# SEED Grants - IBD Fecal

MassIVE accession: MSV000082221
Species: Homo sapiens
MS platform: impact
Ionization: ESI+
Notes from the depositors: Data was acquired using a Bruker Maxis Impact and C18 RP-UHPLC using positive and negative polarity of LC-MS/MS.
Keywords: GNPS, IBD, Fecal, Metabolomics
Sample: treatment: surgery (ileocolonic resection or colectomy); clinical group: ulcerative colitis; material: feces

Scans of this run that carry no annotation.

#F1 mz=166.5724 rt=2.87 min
No., Ion m/z, Relative intensity
1, 109.045, 19
2, 116.049, 22
3, 128.048, 33
4, 132.023, 31
5, 133.032, 10
6, 134.037, 18
7, 134.059, 13
8, 135.046, 50
9, 136.054, 100
10, 148.054, 83
11, 149.056, 11
12, 152.049, 8
13, 154.064, 11
14, 155.059, 47
15, 160.043, 9
16, 161.026, 31
17, 162.034, 12
18, 163.065, 83

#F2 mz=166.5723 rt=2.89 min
No., Ion m/z, Relative intensity
1, 107.028, 14
2, 109.044, 29
3, 116.048, 29
4, 128.049, 34
5, 132.022, 26
6, 133.032, 12
7, 134.041, 17
8, 134.058, 13
9, 135.046, 47
10, 136.054, 100
11, 148.054, 85
12, 149.053, 11
13, 154.064, 13
14, 155.059, 61
15, 160.043, 10
16, 161.025, 39
17, 161.047, 12
18, 163.065, 76

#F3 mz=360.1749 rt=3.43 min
No., Ion m/z, Relative intensity
1, 161.063, 31
2, 230.042, 38
3, 346.121, 80
4, 357.664, 44
5, 360.174, 100

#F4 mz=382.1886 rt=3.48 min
No., Ion m/z, Relative intensity
1, 163.029, 14
2, 379.678, 29
3, 382.187, 100

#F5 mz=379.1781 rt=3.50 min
No., Ion m/z, Relative intensity
1, 89.060, 26
2, 174.073, 15
3, 207.055, 24
4, 218.095, 16
5, 233.070, 25
6, 251.080, 25
7, 260.110, 23
8, 305.154, 15
9, 357.164, 24
10, 379.177, 100

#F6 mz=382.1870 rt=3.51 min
No., Ion m/z, Relative intensity
1, 382.184, 100
2, 382.685, 17

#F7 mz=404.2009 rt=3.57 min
No., Ion m/z, Relative intensity
1, 401.690, 19
2, 404.202, 100

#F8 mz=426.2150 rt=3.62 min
No., Ion m/z, Relative intensity
1, 251.076, 6
2, 277.097, 6
3, 349.180, 7
4, 391.192, 7
5, 401.685, 4
6, 405.367, 4
7, 423.207, 7
8, 423.704, 11
9, 424.210, 4
10, 426.213, 100

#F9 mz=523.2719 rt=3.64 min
No., Ion m/z, Relative intensity
1, 349.184, 6
2, 393.213, 5
3, 520.264, 47
4, 520.767, 27
5, 521.265, 9
6, 523.272, 100

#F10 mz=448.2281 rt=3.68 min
No., Ion m/z, Relative intensity
1, 133.084, 3
2, 144.075, 3
3, 207.055, 3
4, 391.193, 5
5, 423.213, 3
6, 435.211, 3
7, 437.237, 3
8, 445.220, 11
9, 445.718, 10
10, 448.227, 100

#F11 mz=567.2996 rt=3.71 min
No., Ion m/z, Relative intensity
1, 89.059, 3
2, 133.084, 6
3, 155.068, 1
4, 217.101, 2
5, 305.157, 2
6, 349.180, 2
7, 393.210, 2
8, 437.234, 2
9, 445.208, 2
10, 481.261, 2
11, 489.235, 1
12, 542.278, 3
13, 542.779, 1
14, 564.288, 35
15, 564.793, 17
16, 565.292, 7
17, 565.792, 2
18, 567.299, 100

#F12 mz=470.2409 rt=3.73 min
No., Ion m/z, Relative intensity
1, 229.150, 3
2, 251.075, 4
3, 347.168, 4
4, 393.213, 6
5, 435.226, 4
6, 437.234, 4
7, 467.234, 11
8, 467.734, 7
9, 468.236, 4
10, 470.240, 100

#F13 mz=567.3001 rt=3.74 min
No., Ion m/z, Relative intensity
1, 89.061, 14
2, 111.041, 5
3, 133.085, 13
4, 134.087, 4
5, 137.060, 4
6, 155.069, 4
7, 177.111, 5
8, 199.092, 5
9, 243.119, 3
10, 393.213, 4
11, 564.291, 25
12, 564.792, 21
13, 565.289, 14
14, 565.797, 3
15, 567.298, 100

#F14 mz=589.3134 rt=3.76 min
No., Ion m/z, Relative intensity
1, 89.060, 3
2, 133.086, 4
3, 137.057, 1
4, 155.067, 2
5, 177.113, 1
6, 261.130, 2
7, 305.158, 3
8, 349.182, 3
9, 393.207, 3
10, 437.238, 1
11, 481.257, 1
12, 558.026, 2
13, 564.295, 1
14, 565.289, 2
15, 586.304, 30
16, 586.804, 19
17, 587.306, 8
18, 589.312, 100

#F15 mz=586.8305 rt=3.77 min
No., Ion m/z, Relative intensity
1, 89.061, 69
2, 95.048, 28
3, 111.043, 39
4, 113.060, 36
5, 131.068, 31
6, 133.084, 94
7, 155.069, 37
8, 177.110, 42
9, 199.092, 44
10, 261.129, 32
11, 305.153, 31
12, 349.178, 80
13, 375.200, 35
14, 393.209, 68
15, 437.238, 100
16, 481.264, 67
17, 558.019, 37
18, 564.284, 36

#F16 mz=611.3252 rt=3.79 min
No., Ion m/z, Relative intensity
1, 89.058, 1
2, 133.085, 2
3, 177.112, 1
4, 217.101, 1
5, 261.127, 2
6, 305.156, 2
7, 349.179, 1
8, 393.198, 1
9, 437.235, 2
10, 481.259, 1
11, 547.268, 1
12, 586.306, 1
13, 586.801, 1
14, 608.313, 26
15, 608.816, 16
16, 609.319, 8
17, 609.819, 2
18, 611.325, 100

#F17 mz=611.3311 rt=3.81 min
No., Ion m/z, Relative intensity
1, 89.059, 6
2, 133.084, 8
3, 155.067, 3
4, 177.109, 3
5, 217.101, 2
6, 261.127, 2
7, 305.153, 3
8, 349.183, 3
9, 393.210, 3
10, 437.237, 3
11, 481.264, 2
12, 586.299, 3
13, 586.808, 2
14, 608.315, 27
15, 608.817, 22
16, 609.320, 10
17, 609.819, 3
18, 611.325, 100

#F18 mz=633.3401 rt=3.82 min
No., Ion m/z, Relative intensity
1, 89.057, 2
2, 133.086, 4
3, 155.071, 1
4, 217.105, 1
5, 261.128, 2
6, 305.158, 1
7, 349.182, 1
8, 393.207, 2
9, 394.212, 1
10, 437.234, 2
11, 481.260, 2
12, 608.315, 2
13, 608.814, 2
14, 630.331, 31
15, 630.830, 20
16, 631.328, 8
17, 631.832, 3
18, 633.339, 100

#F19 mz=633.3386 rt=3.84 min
No., Ion m/z, Relative intensity
1, 89.060, 2
2, 133.086, 3
3, 155.066, 1
4, 177.111, 2
5, 217.101, 1
6, 261.132, 2
7, 305.153, 2
8, 349.182, 3
9, 393.207, 3
10, 437.232, 3
11, 481.260, 2
12, 525.286, 1
13, 608.311, 1
14, 630.330, 27
15, 630.830, 17
16, 631.331, 8
17, 631.831, 3
18, 633.338, 100

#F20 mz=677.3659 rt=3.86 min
No., Ion m/z, Relative intensity
1, 89.059, 3
2, 133.084, 5
3, 229.150, 2
4, 305.155, 2
5, 349.179, 3
6, 393.200, 2
7, 437.232, 4
8, 481.263, 3
9, 652.823, 2
10, 655.349, 2
11, 674.354, 25
12, 674.860, 14
13, 675.359, 8
14, 675.859, 5
15, 677.366, 100

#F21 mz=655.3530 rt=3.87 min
No., Ion m/z, Relative intensity
1, 89.060, 2
2, 133.083, 3
3, 177.108, 1
4, 243.122, 1
5, 261.131, 1
6, 287.146, 1
7, 305.155, 2
8, 349.182, 2
9, 393.210, 3
10, 437.236, 3
11, 481.261, 3
12, 525.290, 2
13, 630.331, 2
14, 652.343, 29
15, 652.845, 15
16, 653.344, 8
17, 653.849, 3
18, 655.352, 100

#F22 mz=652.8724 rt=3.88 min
No., Ion m/z, Relative intensity
1, 89.060, 81
2, 111.044, 27
3, 133.085, 100
4, 137.055, 31
5, 175.100, 22
6, 177.111, 70
7, 217.099, 24
8, 243.120, 30
9, 261.134, 27
10, 305.154, 34
11, 331.167, 29
12, 349.179, 41
13, 375.201, 29
14, 393.207, 85
15, 437.234, 85
16, 481.261, 55
17, 525.291, 50
18, 569.315, 26

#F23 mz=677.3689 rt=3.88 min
No., Ion m/z, Relative intensity
1, 89.060, 3
2, 133.085, 4
3, 155.070, 2
4, 177.109, 3
5, 261.135, 2
6, 287.144, 1
7, 331.170, 1
8, 349.183, 1
9, 393.207, 3
10, 419.222, 1
11, 437.233, 3
12, 481.260, 2
13, 653.340, 2
14, 674.354, 25
15, 674.857, 14
16, 675.355, 10
17, 675.862, 4
18, 677.364, 100

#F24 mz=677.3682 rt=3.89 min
No., Ion m/z, Relative intensity
1, 89.060, 3
2, 133.084, 4
3, 155.071, 1
4, 177.108, 2
5, 243.123, 1
6, 305.157, 2
7, 349.182, 1
8, 393.210, 2
9, 437.237, 3
10, 481.261, 2
11, 482.262, 1
12, 525.284, 2
13, 652.341, 1
14, 674.356, 28
15, 674.860, 19
16, 675.358, 8
17, 675.864, 4
18, 677.364, 100

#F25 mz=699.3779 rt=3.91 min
No., Ion m/z, Relative intensity
1, 89.060, 5
2, 111.043, 2
3, 133.084, 13
4, 175.095, 2
5, 177.113, 4
6, 204.084, 2
7, 305.156, 2
8, 349.186, 3
9, 437.236, 2
10, 459.279, 2
11, 481.263, 4
12, 525.295, 4
13, 569.315, 2
14, 696.371, 29
15, 696.870, 23
16, 697.366, 9
17, 697.872, 4
18, 699.379, 100

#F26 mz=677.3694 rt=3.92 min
No., Ion m/z, Relative intensity
1, 87.045, 1
2, 89.060, 7
3, 133.085, 9
4, 177.111, 3
5, 217.098, 1
6, 243.123, 1
7, 287.147, 2
8, 331.178, 2
9, 349.183, 2
10, 393.209, 3
11, 437.235, 1
12, 481.264, 3
13, 525.281, 3
14, 674.357, 27
15, 674.859, 15
16, 675.361, 10
17, 675.855, 4
18, 677.365, 100

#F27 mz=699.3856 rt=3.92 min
No., Ion m/z, Relative intensity
1, 89.061, 2
2, 133.086, 5
3, 175.093, 1
4, 177.110, 2
5, 261.129, 1
6, 287.148, 1
7, 305.154, 2
8, 349.180, 3
9, 393.209, 2
10, 437.235, 3
11, 481.262, 2
12, 525.287, 2
13, 569.315, 1
14, 696.369, 28
15, 696.871, 18
16, 697.373, 10
17, 697.872, 4
18, 699.379, 100

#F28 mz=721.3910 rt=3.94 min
No., Ion m/z, Relative intensity
1, 89.060, 9
2, 133.085, 10
3, 177.111, 4
4, 305.153, 3
5, 331.170, 3
6, 349.181, 4
7, 393.202, 2
8, 437.234, 4
9, 481.261, 3
10, 525.292, 3
11, 569.318, 2
12, 613.341, 2
13, 622.029, 3
14, 718.387, 23
15, 718.883, 19
16, 719.389, 13
17, 719.884, 3
18, 721.393, 100

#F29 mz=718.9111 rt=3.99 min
No., Ion m/z, Relative intensity
1, 89.060, 25
2, 133.085, 100
3, 137.056, 9
4, 155.069, 17
5, 175.095, 9
6, 177.108, 34
7, 195.122, 14
8, 217.099, 11
9, 287.149, 9
10, 305.159, 15
11, 349.182, 13
12, 393.207, 12
13, 419.230, 10
14, 437.236, 19
15, 481.262, 21
16, 525.303, 8
17, 569.305, 12
18, 613.336, 14

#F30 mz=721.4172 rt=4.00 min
No., Ion m/z, Relative intensity
1, 89.060, 45
2, 111.044, 12
3, 131.068, 9
4, 133.085, 100
5, 155.070, 20
6, 177.110, 26
7, 199.095, 15
8, 239.147, 12
9, 243.122, 11
10, 287.147, 9
11, 331.171, 10
12, 349.184, 10
13, 419.221, 9
14, 622.033, 9
15, 718.383, 84
16, 718.884, 67
17, 719.384, 12
18, 719.888, 24
